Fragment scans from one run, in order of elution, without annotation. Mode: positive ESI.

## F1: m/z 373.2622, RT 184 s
dominant, > 60 %: 211.1688
major, 25–60 %: 193.1585 135.1162
minor, 5–25 %: 212.1715 175.1489 139.1138 137.0977 133.1024 123.0796 119.0866 109.1009 107.0848 105.0692
trace, ≤ 5 %: 265.1129 213.1689 194.1631 191.1440 179.0703 176.1532 165.1639 151.1100 149.1315 139.1302 123.1177 121.1027 110.1042 105.0366 91.0551

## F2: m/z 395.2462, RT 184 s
dominant, > 60 %: 393.2016 359.0851 319.0945 315.0719 253.1566 233.0800 208.0956 95.0839
major, 25–60 %: 392.2009 389.1593 386.2350 377.3222 375.1946 375.1330 319.0582 314.8884 303.0765 283.1797 282.7918 247.0880 232.0268 229.0473 195.1226 191.0891 185.1211 161.0571

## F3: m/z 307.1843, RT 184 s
dominant, > 60 %: 305.1386 263.0870 223.0570
major, 25–60 %: 301.0895 291.1917 285.0669 253.1191 247.0880 227.1646 227.1376 216.0312 195.1228 186.0981 174.0869 174.0511 150.0612 128.0585 107.0842

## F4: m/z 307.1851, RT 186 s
dominant, > 60 %: 305.1391
major, 25–60 %: 300.1277 298.1230 295.0482 291.1781 286.1349 272.8799 271.1617 266.9969 265.1387 254.0874 231.1704 231.1476 220.9891 220.1122 208.1328 187.0240 181.0507 155.0683 153.0742 149.0934 137.0928 133.0515 129.0259 123.0374 121.1000 108.0843 105.0325

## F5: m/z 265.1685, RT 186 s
dominant, > 60 %: 249.1480 229.1409 226.0928 209.1162
major, 25–60 %: 256.8232 249.0380 235.0557 222.1075 221.1545 219.0867 207.1381 197.1133 193.0590 191.1026 182.1054 179.0094 178.9825 159.0823 158.9971 145.0643 123.0792 115.1110 114.0278 110.0672 109.0994 108.0780 107.0470 102.0927

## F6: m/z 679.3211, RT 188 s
dominant, > 60 %: 365.1351
major, 25–60 %: 366.1369 337.1044
minor, 5–25 %: 367.1389 338.1068
trace, ≤ 5 %: 679.3141 622.0845 588.2762 582.2063 569.6768 553.5538 467.2550 434.5125 371.1193 340.1310 339.1086 338.1611 336.3647 335.1827 326.1138 307.1506 302.1313 282.9954 269.0767 181.0513 163.0690 145.1001 99.0264

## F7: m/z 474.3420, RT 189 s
dominant, > 60 %: 429.2650 297.1489 279.1356 205.1090 191.1278 147.0997
major, 25–60 %: 457.2666 430.2671 430.1554 394.0848 391.1577 355.0685 342.1139 293.1581 261.1091 249.1295 233.0756 231.0901 221.1338 217.1095 211.0789 205.0806 197.0854 133.0841 133.0629 117.8856 117.1098 103.0746

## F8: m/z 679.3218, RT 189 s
dominant, > 60 %: 365.1347
major, 25–60 %: 366.1383 337.1040
minor, 5–25 %: 338.1073
trace, ≤ 5 %: 597.6298 578.0641 551.6470 490.6539 445.1450 405.2375 389.1823 363.3356 361.1333 351.1494 343.1554 341.1878 335.1407 290.1779 285.0595 267.1618 265.1385 262.0268 243.1656 219.0190 210.1252 202.9904 173.0086 167.0872

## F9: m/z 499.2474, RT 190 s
dominant, > 60 %: 337.1041
major, 25–60 %: 338.1058
minor, 5–25 %: 497.2734 496.1824 482.1257 461.2067 455.2144 453.2060 443.1047 433.1779 415.1516 409.1614 407.1410 343.1015 342.0773 315.0929 303.0347 267.0488 247.0597 239.0836 207.0328 199.0609 185.1120 181.0462 177.0249 133.0652 115.0023 108.0512

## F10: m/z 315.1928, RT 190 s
dominant, > 60 %: 149.0590
major, 25–60 %: 133.0645 107.0485 105.0334
minor, 5–25 %: 297.1466 177.0911 150.0628 108.0526 106.0360 105.0702
trace, ≤ 5 %: 299.0848 259.1192 251.1611 250.0846 216.1480 213.0955 185.0977 170.0947 157.0826 145.0619 140.0768 134.0661 132.0603 131.0569 130.9772 121.0660 109.0538 106.0722

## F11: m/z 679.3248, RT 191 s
dominant, > 60 %: 365.1362
major, 25–60 %: 366.1373 337.1038
minor, 5–25 %: 367.1447 365.0835 338.1058 149.0570
trace, ≤ 5 %: 543.1860 519.1721 497.1850 487.1155 461.0020 367.2102 364.1787 345.1696 341.0450 335.1817 330.0828 282.0566 277.1331 271.0962 260.9661 205.0352 187.9742 167.0411 139.0411 131.0547 105.0305

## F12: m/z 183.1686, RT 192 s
dominant, > 60 %: 156.1381
minor, 5–25 %: 181.0488 157.1423
trace, ≤ 5 %: 181.1195 176.0977 174.0799 167.1053 165.1263 162.0071 155.0721 154.1264 145.0165 144.9159 141.9575 140.1028 135.0888 125.0629 123.0418 121.9702 115.0044 113.9637 111.0812 108.0202 107.0677 97.9664 95.0295 95.0160 92.0225

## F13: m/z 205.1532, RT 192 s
dominant, > 60 %: 178.1197
major, 25–60 %: 179.1231
minor, 5–25 %: 203.1418 203.0670 201.0407 196.1317 180.9991 164.0456 163.9437 160.9889 149.1055 140.1028 138.9965 123.1168 105.0733 105.0325

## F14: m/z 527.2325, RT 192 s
dominant, > 60 %: 181.0494
major, 25–60 %: 343.1015
minor, 5–25 %: 325.0928 199.0582 185.0800 182.0527 153.0538
trace, ≤ 5 %: 525.1923 365.1374 344.1056 326.0943 283.0759 275.0899 241.0727 200.0602 186.0807 184.0702 183.0507 171.0631 169.0540 154.0626 140.0460 138.0302 127.0409 125.0607 123.0444 111.0447 110.0348

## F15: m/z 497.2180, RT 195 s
dominant, > 60 %: 151.0393
major, 25–60 %: 185.0813
minor, 5–25 %: 495.2961 488.6788 479.3664 426.1324 338.1141 337.1064 335.1118 314.0950 313.0913 280.0234 278.2828 265.0934 253.0710 222.1018 191.1027 173.0579 169.0486 163.0438 154.0605 153.0742 153.0521 152.0442 150.0806 139.0739 128.0675 125.0580

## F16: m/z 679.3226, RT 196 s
dominant, > 60 %: 365.1350
major, 25–60 %: 337.1042
minor, 5–25 %: 366.1411 338.1095
trace, ≤ 5 %: 665.8315 587.1344 573.1419 516.7512 510.1736 509.1817 504.1827 436.1723 400.0475 379.2026 367.2030 367.1351 366.1995 356.1147 337.1909 336.1366 303.1456 299.0884 234.9736 209.0891 192.9735 191.1082 181.0794 133.1065

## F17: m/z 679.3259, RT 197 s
dominant, > 60 %: 365.1347 337.1036
major, 25–60 %: 366.1351
minor, 5–25 %: 367.1411 339.1170 338.1088
trace, ≤ 5 %: 658.2399 627.8107 578.2509 513.1102 490.0377 455.2611 443.1466 391.0832 367.2104 365.1985 363.1690 341.1513 339.1455 338.1577 307.1465 289.0952 285.0663 281.1223 239.1643 217.1254 163.0756 146.0838

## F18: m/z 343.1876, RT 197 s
dominant, > 60 %: 163.0761
major, 25–60 %: 105.0339
minor, 5–25 %: 322.0659 308.2276 299.1209 265.1330 261.1137 220.2183 165.0759 164.0794 147.1214 127.0726 123.0462 111.0770 106.0383
trace, ≤ 5 %: 341.2688 339.0393 333.0875 281.1290 256.0337 231.0313 211.0601 201.0491 175.1123 173.1237 147.0442 129.0187 116.0601

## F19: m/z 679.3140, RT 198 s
dominant, > 60 %: 365.1359
major, 25–60 %: 337.1034
minor, 5–25 %: 366.1415 339.1159 338.1081
trace, ≤ 5 %: 648.6903 481.0831 434.1525 420.9972 412.2600 408.2371 387.2279 367.1515 366.2028 364.9051 364.7053 361.2185 343.1115 336.6568 335.1673 335.0900 318.9480 285.0630 211.0688 197.0102 193.0591 180.0668 151.0345

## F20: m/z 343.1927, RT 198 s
dominant, > 60 %: 163.0754 105.0336
minor, 5–25 %: 311.1831 301.1274 295.1200 229.0765 183.1013 164.0754 106.0363
trace, ≤ 5 %: 317.2566 311.2298 307.1431 274.0767 267.1757 251.0667 250.0941 249.0984 227.1135 227.0686 215.0533 202.1021 195.1421 184.0694 181.0449 174.1219 169.0514 155.1054 149.0982

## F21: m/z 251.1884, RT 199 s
dominant, > 60 %: 249.1092
major, 25–60 %: 249.1503 244.1218 235.1871 235.0624 232.0874 231.0597 205.8874 205.1264 197.0120 195.0974 194.0356 191.1468 187.0622 185.0445 169.1238 163.0718 161.1429 161.0975 159.1176 155.0658 152.1091 138.0933 133.0515 129.0504 111.0813 109.0601 105.0428

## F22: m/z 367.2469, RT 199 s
dominant, > 60 %: 365.1365
minor, 5–25 %: 365.1799 309.1678 251.1245 243.0980
trace, ≤ 5 %: 347.1766 347.1469 298.0132 293.1365 291.1782 290.0427 290.0089 266.0298 263.9875 244.1059 243.0543 211.8871 202.1106 195.0311 191.1028 189.0908 173.0401 167.0643 145.1051 123.0595 119.0804 105.0305

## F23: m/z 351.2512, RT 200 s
dominant, > 60 %: 349.1981 349.1625 306.2031 267.1562 265.1113 254.1698 249.0828 225.0628 207.0901 207.0272 177.0912 163.0794 135.0796 120.0805 105.0346 94.9598
major, 25–60 %: 349.1036 327.0843 295.0961 294.0554 293.1375 236.0935 223.1282 197.0102 185.1175 176.1189 153.0546 144.0986

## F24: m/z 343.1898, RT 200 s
dominant, > 60 %: 163.0755 105.0331
minor, 5–25 %: 218.0963 191.0918 165.0837 164.0789 125.0992 106.0374
trace, ≤ 5 %: 341.1368 311.2264 311.1790 268.0409 251.0636 223.1282 219.1340 217.0083 207.1416 207.1016 200.0581 199.0835 190.0773 167.1028 161.0546 159.1151 137.0602 135.0426 109.0653 107.0492

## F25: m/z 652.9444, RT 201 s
dominant, > 60 %: 337.1049
major, 25–60 %: 338.1060
minor, 5–25 %: 650.3975 339.1089
trace, ≤ 5 %: 651.4044 651.1030 650.8997 645.3374 644.8677 642.8851 641.8755 637.5577 566.1977 540.1228 514.6111 393.2179 381.2535 365.1254 341.1294 336.8538 308.0427 305.1587 304.1781 303.1145 257.0656 255.1248 249.1518 225.1105

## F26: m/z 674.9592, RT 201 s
dominant, > 60 %: 365.1358
major, 25–60 %: 337.1036
minor, 5–25 %: 672.9111 654.6591 644.8552 601.7980 598.5249 567.2219 450.1132 438.2468 437.2318 365.2033 363.1881 361.1833 352.9851 351.2187 343.1571 338.1065 315.1226 286.1685 283.0726 279.0428 201.0746 199.0751 164.0813 163.0761 135.1166 133.0866

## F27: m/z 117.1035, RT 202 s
dominant, > 60 %: 89.0585 78.1088
major, 25–60 %: 112.9920 97.9905

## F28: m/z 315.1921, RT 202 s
dominant, > 60 %: 149.0598
major, 25–60 %: 279.1374 105.0327
minor, 5–25 %: 280.1382 241.0868 237.0887 211.0754 150.0626 115.0513 107.0492 106.0379
trace, ≤ 5 %: 275.1441 254.1317 249.1445 236.1392 226.1049 225.0891 220.0885 209.0728 199.0750 191.1439 155.0633 153.0742 150.0855 141.0716 132.0565 123.0418 109.0642

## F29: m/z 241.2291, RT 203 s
dominant, > 60 %: 239.0883
major, 25–60 %: 163.0749
minor, 5–25 %: 239.1255 237.0566 228.1332 225.1463 223.1261 223.0685 220.0892 208.2101 207.1786 207.0997 205.0879 202.0877 199.0849 198.1054 197.1133 197.0156 195.0998 194.1212 183.0939 148.0657 142.9836 140.1426 125.9924 123.0726 113.0871 105.0332

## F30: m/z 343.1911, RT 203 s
dominant, > 60 %: 163.0758 105.0329
minor, 5–25 %: 311.1921 291.0251 270.1507 164.0792 147.0152 119.0845 115.0512 106.0362
trace, ≤ 5 %: 327.2278 325.1953 304.1292 289.1761 260.0897 257.1896 249.0856 222.0630 197.0184 196.0512 195.1641 189.0905 183.1156 177.0698 163.9920 150.0634 143.1061 143.0811

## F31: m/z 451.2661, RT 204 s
dominant, > 60 %: 433.2068 217.1062
minor, 5–25 %: 434.2104 390.1841 389.1801 345.1498 323.1699 261.1329 235.1181 218.1124 173.0805 156.0751 155.0700 113.0593 111.0425 101.0601
trace, ≤ 5 %: 358.0605 348.1268 328.1503 327.1449 262.1351 238.1475 236.1335 219.1111 199.0951 174.0861 127.0770 116.0664

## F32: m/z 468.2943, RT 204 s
dominant, > 60 %: 433.2047 217.1058
major, 25–60 %: 173.0800
minor, 5–25 %: 452.2228 451.2138 435.2135 434.2075 389.1838 345.1530 327.1474 323.1690 261.1351 235.1168 219.1115 218.1115 199.0983 174.0837 155.0689 113.0581 111.0435 101.0589
trace, ≤ 5 %: 424.1109 389.2214 337.1053 324.1666 248.7813 129.0515 127.0747

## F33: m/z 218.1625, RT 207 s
dominant, > 60 %: 201.1122
major, 25–60 %: 129.0565
minor, 5–25 %: 203.1354 202.1153 200.8575 200.0833 197.0132 193.0536 183.1002 174.0878 155.0689 147.0490 138.0605 111.0440 108.0884 105.0331 101.0608

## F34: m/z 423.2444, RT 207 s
dominant, > 60 %: 223.0942
major, 25–60 %: 224.0977
minor, 5–25 %: 421.1868 369.1267 367.2193 362.1279 331.2215 314.0879 304.1225 280.9391 261.2198 261.1142 244.1465 238.0863 226.1138 225.1079 221.0777 220.0826 217.0492 201.0830 199.0357 198.8787 161.1302 161.0772 160.9914 121.0672 107.0841 95.0877

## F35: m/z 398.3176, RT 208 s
dominant, > 60 %: 147.1011 129.0910 103.0749
major, 25–60 %: 381.2498 191.1291 177.1086 173.1184 133.0855
minor, 5–25 %: 396.1917 382.2555 357.1285 293.1900 265.1646 253.1660 235.1499 223.0934 217.1444 217.0200 183.1373 181.1196 164.0838 153.0939 148.1065 147.0732 143.0956 139.0411 132.0695 117.0919

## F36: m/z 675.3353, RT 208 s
dominant, > 60 %: 365.1355
major, 25–60 %: 337.1060
minor, 5–25 %: 557.5892 483.4453 366.1346 338.1075 337.1578 313.0914 233.0758 181.0512 163.0757 152.0418 151.0408
trace, ≤ 5 %: 582.2069 543.0609 531.1730 530.0784 497.8280 485.2348 437.0988 363.1781 362.1053 313.1761 203.0897 202.0908 123.0507 122.0317 103.0553

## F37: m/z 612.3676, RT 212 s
dominant, > 60 %: 283.1678
major, 25–60 %: 307.1702 284.1731 107.0480
minor, 5–25 %: 595.3495 463.2326 437.2106 380.1873 367.1940 365.1367 362.7446 361.1812 349.1802 343.1885 326.1821 325.1851 301.1773 296.1145 295.1058 283.1292 277.0944 271.0941 259.0791 189.1300 181.0464 145.0690 131.0477 115.0378

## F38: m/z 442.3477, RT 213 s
dominant, > 60 %: 147.1006
major, 25–60 %: 426.2734 425.2731 191.1258 177.1080 174.1270 173.1188 129.0908
minor, 5–25 %: 415.7468 337.0871 334.1041 323.2230 317.1111 306.1992 293.1863 289.1052 239.0895 233.1466 228.1152 222.1105 221.1274 209.0199 205.0948 179.1341 169.1236 139.0363 133.0812 130.0945

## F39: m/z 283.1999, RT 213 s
dominant, > 60 %: 107.0487
major, 25–60 %: 189.1259
minor, 5–25 %: 147.0808 134.0693 121.0606 108.0518
trace, ≤ 5 %: 267.1657 267.1300 265.1475 251.0791 248.2423 226.0997 225.2237 223.0928 217.0521 175.0675 171.1115 171.0528 170.0532 140.0368 137.0973 133.0656 125.0987 123.0815 122.9888 115.0705 111.0833 97.0656

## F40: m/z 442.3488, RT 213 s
dominant, > 60 %: 425.2660 147.1005 129.0892 103.0747
major, 25–60 %: 332.1265 233.0765 191.1273 175.0991 173.1154
minor, 5–25 %: 439.2626 425.1600 396.0924 389.2020 357.0832 349.2007 279.1822 275.1182 251.0948 249.0826 240.0937 237.0015 221.1427 191.0037 173.0190 138.0277 133.0858 131.0705 107.0457

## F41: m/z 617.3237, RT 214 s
dominant, > 60 %: 614.7424 518.1619 483.2787 422.7447 411.6746 407.1930 378.0263 365.1471 363.1613 357.1433 356.2683 346.1193 341.0887 330.1042 322.1907 307.2160 287.0266 284.1760 283.1594 278.0538 263.0900 227.0535 166.9973 151.0784 149.0593 145.0044 122.9778 105.0691

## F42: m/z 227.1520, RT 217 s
dominant, > 60 %: 209.1151 163.1113
major, 25–60 %: 181.1237 149.0609 135.1168
minor, 5–25 %: 225.1110 210.1655 210.1215 209.1657 209.0832 191.1466 187.0864 164.1127 154.1312 152.8454 151.1086 147.1141 145.1027 137.0996 136.1198 135.0801 125.0583 122.1041 107.0833 105.9329 105.0357 99.0957 98.8682

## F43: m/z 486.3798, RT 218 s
dominant, > 60 %: 103.0747
major, 25–60 %: 470.3066 469.3020 382.1468 254.1696 177.1078 173.1185 147.1007 129.0927
minor, 5–25 %: 484.1666 468.3089 448.1285 367.2231 351.2241 327.6597 308.1822 304.9378 296.1010 279.1790 261.1716 261.1105 218.1255 203.0302 195.1810 191.1260 143.0408 117.0916 104.8716

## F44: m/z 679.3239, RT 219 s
dominant, > 60 %: 365.1360
major, 25–60 %: 337.1044
minor, 5–25 %: 366.1412 338.1071
trace, ≤ 5 %: 631.1482 606.1762 545.7702 506.0820 500.9560 451.2571 413.0720 379.2647 365.1932 360.1860 340.1864 339.1122 337.2007 335.1836 334.1663 288.0214 283.0459 262.0754 260.0548 227.0387 199.1088 182.0600 160.9789 107.0554

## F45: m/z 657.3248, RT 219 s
dominant, > 60 %: 181.0494
major, 25–60 %: 343.1034
minor, 5–25 %: 621.3070 602.3738 540.1645 461.2668 453.2655 435.0230 366.1586 347.1376 321.1544 307.0859 295.1815 218.0581 205.0865 203.0558 199.0608 199.0218 182.0521 177.0859 171.0582 168.0886 140.0485 131.0820 123.0463 117.0368 107.0483 105.0713

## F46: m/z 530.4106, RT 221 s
dominant, > 60 %: 261.1684 129.0933 103.0757
major, 25–60 %: 527.3080 514.3307 513.3229 493.1500 435.1804 403.2630 385.2351 377.0530 365.1420 341.1220 337.1083 335.1063 323.2162 280.2064 271.0962 230.9800 217.0802 203.1039 191.1244 149.0608 147.1037 141.0929 123.0793 105.0733 99.0423

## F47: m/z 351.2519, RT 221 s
dominant, > 60 %: 349.1986
major, 25–60 %: 349.1620 318.1673 317.1786 312.1459 310.1469 298.1848 272.0882 268.0668 267.1107 264.1102 263.0921 237.1179 235.1291 203.1039 201.0943 195.0977 192.0797 190.0488 189.1590 185.0823 172.0138 161.1453 151.1001 121.0628 114.1043 106.0415 105.0672

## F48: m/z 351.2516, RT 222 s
dominant, > 60 %: 349.1975 349.1570 151.0931
major, 25–60 %: 333.3053 333.2018 309.0554 290.0425 279.0959 272.0922 271.0961 258.0770 242.9891 224.0318 215.1815 208.0553 189.1398 185.0822 165.0555 164.9814 163.0763 162.0931 153.0939 136.1190 125.0591 121.0628 115.0577 109.0683 105.0377

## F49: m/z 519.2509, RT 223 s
dominant, > 60 %: 337.1061
major, 25–60 %: 517.0224 508.4955 507.1514 505.2950 500.2396 499.2130 498.5009 497.3534 475.1826 459.2661 426.2186 405.1778 365.1801 361.6590 328.1386 327.1323 301.1101 299.1159 289.0818 283.1094 251.0981 249.1141 227.0686 219.1163 217.1020 152.0649 105.0305

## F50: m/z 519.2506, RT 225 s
dominant, > 60 %: 507.4901 505.2594 504.4955 497.2161 481.7158 437.1779 390.1247 375.1022 373.0450 363.1238 337.1090 309.1674 307.1885 305.1325 303.0696 281.1459 279.0629 263.0226 257.0513 239.0876 234.9219 221.1163 215.0155 161.9870 124.9925 105.0326 93.0706

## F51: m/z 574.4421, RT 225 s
dominant, > 60 %: 365.1346
major, 25–60 %: 557.3555 337.1026 173.1181 147.1009
minor, 5–25 %: 432.1009 395.1872 387.2320 383.2516 366.1454 364.1323 363.2110 338.1091 316.1351 293.1833 279.1891 262.2235 261.1051 252.9636 213.1160 175.1151 149.0522 133.0866 129.0943 105.0672 105.0326 103.0741 99.0423

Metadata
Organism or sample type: Homo sapiens
Acquired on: maXis
Preparation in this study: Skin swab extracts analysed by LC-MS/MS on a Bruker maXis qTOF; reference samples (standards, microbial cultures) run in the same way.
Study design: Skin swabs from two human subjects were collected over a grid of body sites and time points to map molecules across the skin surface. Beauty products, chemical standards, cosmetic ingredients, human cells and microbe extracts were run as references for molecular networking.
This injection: material: skin swab
Project: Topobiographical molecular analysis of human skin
